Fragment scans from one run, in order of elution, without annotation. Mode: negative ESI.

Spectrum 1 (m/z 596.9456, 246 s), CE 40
- 79.958	5
- 117.016	2
- 124.007	100
- 131.156	2
- 201.071	17
- 202.079	66
- 203.087	52
- 271.004	15
- 286.977	4
- 588.631	2

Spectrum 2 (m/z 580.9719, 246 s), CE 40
- 79.958	7
- 124.007	100
- 201.071	13
- 202.079	51
- 203.087	37
- 271.004	21

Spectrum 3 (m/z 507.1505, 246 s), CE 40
- 124.007	38
- 155.806	3
- 200.987	3
- 201.030	4
- 201.072	24
- 202.079	100
- 203.087	76
- 255.319	3
- 498.804	4

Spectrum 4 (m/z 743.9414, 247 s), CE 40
- 79.958	4
- 124.008	100
- 201.071	18
- 202.079	61
- 203.052	2
- 203.087	59
- 271.005	35
- 286.978	3
- 529.612	2

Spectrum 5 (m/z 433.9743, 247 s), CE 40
- 79.958	6
- 124.007	100
- 201.071	18
- 202.079	56
- 203.087	41
- 271.004	21

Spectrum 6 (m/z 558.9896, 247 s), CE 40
- 79.958	4
- 124.007	100
- 201.071	22
- 202.079	71
- 203.087	63
- 271.004	36
- 396.008	4

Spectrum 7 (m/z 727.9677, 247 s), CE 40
- 124.008	100
- 201.071	27
- 202.079	86
- 203.087	74
- 271.004	42
- 613.895	3
- 651.592	3
- 660.354	4
- 670.266	3

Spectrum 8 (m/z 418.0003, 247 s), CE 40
- 79.958	6
- 124.007	100
- 201.072	11
- 202.079	40
- 203.087	36
- 271.004	23

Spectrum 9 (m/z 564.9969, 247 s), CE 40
- 79.958	5
- 124.007	100
- 129.145	2
- 201.072	23
- 202.079	80
- 203.087	68
- 227.147	3
- 271.004	29

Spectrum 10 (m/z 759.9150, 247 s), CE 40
- 68.064	4
- 124.008	59
- 154.141	3
- 201.072	34
- 202.079	100
- 202.980	3
- 203.087	86
- 271.005	10
- 286.978	5
- 548.534	3

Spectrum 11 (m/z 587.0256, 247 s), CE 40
- 124.008	55
- 201.071	34
- 202.079	100
- 203.087	89
- 238.179	3
- 271.004	11
- 296.179	4
- 328.167	4

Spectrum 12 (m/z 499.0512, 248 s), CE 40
- 79.957	3
- 124.007	100
- 201.072	22
- 202.056	4
- 202.079	62
- 203.052	2
- 203.087	53
- 216.932	2
- 223.978	2
- 249.022	24
- 389.116	2

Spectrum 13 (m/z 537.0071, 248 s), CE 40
- 55.053	3
- 79.957	4
- 122.059	3
- 124.007	77
- 201.071	34
- 202.079	100
- 203.087	82
- 259.258	3
- 286.978	27

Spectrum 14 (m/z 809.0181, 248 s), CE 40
- 55.960	3
- 81.931	3
- 124.008	46
- 201.071	30
- 202.079	100
- 202.977	5
- 203.087	86
- 271.004	24
- 433.975	16
- 456.082	3

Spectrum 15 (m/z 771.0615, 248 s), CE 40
- 68.956	3
- 124.007	36
- 201.071	33
- 202.079	100
- 203.087	96
- 270.844	3
- 271.004	35
- 317.282	3
- 371.202	3

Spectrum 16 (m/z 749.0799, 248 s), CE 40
- 124.007	12
- 201.071	29
- 202.056	7
- 202.079	100
- 203.087	87
- 249.023	4
- 345.750	3
- 625.727	4

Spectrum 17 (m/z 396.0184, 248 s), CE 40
- 79.958	5
- 124.008	27
- 185.174	3
- 201.071	31
- 202.079	100
- 203.028	3
- 203.087	84
- 271.003	4
- 351.304	3

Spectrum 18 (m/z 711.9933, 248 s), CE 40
- 51.081	3
- 79.958	4
- 88.040	4
- 124.007	37
- 159.891	3
- 201.072	32
- 202.079	100
- 202.103	5
- 203.087	94
- 218.917	3
- 257.151	3
- 271.005	17

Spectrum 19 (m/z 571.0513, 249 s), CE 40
- 88.041	6
- 124.007	44
- 201.071	34
- 202.056	7
- 202.079	100
- 203.087	92
- 271.004	20
- 277.058	3
- 325.323	3

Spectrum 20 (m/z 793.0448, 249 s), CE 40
- 69.945	3
- 88.041	14
- 124.008	26
- 130.063	5
- 136.128	3
- 201.071	30
- 202.079	100
- 203.087	88
- 206.010	3
- 271.004	4
- 465.018	3
- 527.330	3

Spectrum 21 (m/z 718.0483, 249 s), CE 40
- 59.014	53
- 60.017	5
- 61.018	6
- 61.988	20
- 141.017	51
- 142.020	15
- 143.022	14
- 143.991	15
- 144.024	4
- 146.049	3
- 180.842	3
- 182.089	3
- 201.072	33
- 202.079	100
- 203.087	86
- 223.020	6
- 224.024	5
- 225.024	3
- 225.997	4
- 305.024	11
- 306.028	4
- 307.028	6
- 307.995	4
- 383.085	3
- 388.026	4
- 606.861	4
- 610.115	3

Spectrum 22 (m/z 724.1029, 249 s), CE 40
- 201.071	32
- 202.079	100
- 202.103	6
- 203.087	74
- 294.909	3
- 343.935	3
- 436.959	3

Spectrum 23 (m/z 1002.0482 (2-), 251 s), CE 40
- 59.014	36
- 141.017	100
- 142.021	3
- 201.072	11
- 202.079	35
- 203.087	30
- 223.020	15
- 305.023	18
- 387.026	14
- 469.030	11
- 551.032	8
- 633.034	5
- 715.037	3

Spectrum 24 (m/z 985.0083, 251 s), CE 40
- 59.014	28
- 141.017	60
- 164.979	3
- 182.988	3
- 201.072	7
- 202.079	22
- 203.087	18
- 246.982	100
- 328.985	53
- 410.988	45
- 492.991	28
- 574.994	28
- 656.998	12

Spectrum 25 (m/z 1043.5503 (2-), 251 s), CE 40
- 59.014	29
- 141.017	100
- 142.020	2
- 201.072	6
- 202.079	18
- 203.087	15
- 223.020	16
- 305.023	18
- 387.026	23
- 469.029	18
- 551.032	11
- 633.035	4

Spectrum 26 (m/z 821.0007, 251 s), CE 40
- 59.014	32
- 141.017	55
- 164.978	3
- 182.989	4
- 201.072	7
- 202.079	23
- 203.087	20
- 246.981	100
- 328.984	39
- 410.988	73
- 492.990	19
- 574.994	8

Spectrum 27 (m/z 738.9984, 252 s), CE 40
- 59.014	42
- 141.017	58
- 164.978	4
- 182.989	5
- 201.072	7
- 202.079	27
- 203.087	23
- 246.981	100
- 328.985	57
- 410.988	71
- 492.990	10

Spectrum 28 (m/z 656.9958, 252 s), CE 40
- 59.014	54
- 141.017	66
- 164.979	4
- 182.989	4
- 201.072	13
- 202.079	34
- 203.087	29
- 246.981	100
- 328.985	75
- 410.988	48

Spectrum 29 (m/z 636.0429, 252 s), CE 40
- 59.014	93
- 60.017	16
- 61.018	11
- 61.988	14
- 126.991	2
- 141.017	100
- 142.021	37
- 143.021	30
- 143.992	11
- 144.025	10
- 201.072	26
- 202.059	2
- 202.079	76
- 203.088	61
- 223.021	14
- 224.023	10
- 225.025	7
- 226.028	5
- 286.107	2
- 305.025	9
- 306.026	11
- 307.030	8
- 308.033	11
- 390.033	3

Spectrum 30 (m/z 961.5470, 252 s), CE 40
- 59.014	46
- 141.017	100
- 142.020	3
- 201.072	7
- 202.079	20
- 203.087	20
- 223.020	13
- 305.023	28
- 387.026	32
- 469.029	13
- 551.029	3

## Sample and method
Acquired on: Thermo Orbitrap Exploris 120
Preparation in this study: Cells extracted with cold 80% methanol, sonicated, dried and reconstituted. HILIC (Z-HILIC) LC with Orbitrap Exploris 120, negative ESI, full scan m/z 70-1050 at 120000 resolution, data-dependent MS2.
Run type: pooled QC
Sample: material: Tumor cells; chromatography: HILIC; Atlantis Premier BEH Z-HILIC Column (2.1 × 100 mm, 1.7 μm)
Project: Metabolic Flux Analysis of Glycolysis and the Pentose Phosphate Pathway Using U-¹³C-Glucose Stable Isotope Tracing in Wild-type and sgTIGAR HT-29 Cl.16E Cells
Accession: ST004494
